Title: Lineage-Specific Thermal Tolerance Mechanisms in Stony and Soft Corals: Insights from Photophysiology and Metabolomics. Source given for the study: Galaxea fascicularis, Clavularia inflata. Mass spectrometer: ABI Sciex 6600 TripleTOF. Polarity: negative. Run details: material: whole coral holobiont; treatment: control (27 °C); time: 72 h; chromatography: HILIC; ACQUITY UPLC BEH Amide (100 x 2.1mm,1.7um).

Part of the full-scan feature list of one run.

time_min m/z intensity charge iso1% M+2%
6.07 118.051 1.5e6 - - -
6.07 174.041 1.1e6 - - -
6.07 171.041 1.0e6 - - -
6.07 342.104 9.3e5 - - -
6.09 282.096 3.7e6 - - -
6.09 156.103 1.4e6 - - -
6.09 172.098 1.2e6 - - -
6.09 486.250 7.2e5 - - -
6.12 199.022 8.8e5 - - -
6.14 474.941 1.3e6 - - -
6.15 450.980 1.4e7 1 12 -
6.15 622.916 3.3e6 - - -
6.15 556.944 2.7e6 - - -
6.15 728.881 2.3e6 - - -
6.15 744.912 1.9e6 - - -
6.15 412.991 1.5e6 - - -
6.15 705.923 1.4e6 - - -
6.15 270.943 1.3e6 - - -
6.15 540.913 1.1e6 - - -
6.15 100.986 9.6e5 - - -
6.15 529.038 7.5e5 - - -
6.15 580.906 6.6e5 - - -
6.16 124.002 1.3e7 - - -
6.16 368.977 9.3e6 - - -
6.16 610.936 2.4e6 - - -
6.16 863.866 2.3e6 - - -
6.16 1039.852 1.9e6 - - -
6.16 822.865 1.8e6 - - -
6.16 695.895 1.4e6 - - -
6.16 932.880 1.3e6 - - -
6.16 545.973 1.3e6 - - -
6.16 1006.866 1.3e6 - - -
6.16 781.864 1.2e6 - - -
6.16 1128.777 1.2e6 - - -
6.16 707.875 1.1e6 - - -
6.16 646.878 9.3e5 - - -
6.16 770.385 7.4e5 - - -
6.17 263.013 1.3e7 1 7 -
6.17 974.889 6.1e6 1 21 -
6.17 794.938 5.7e6 - - -
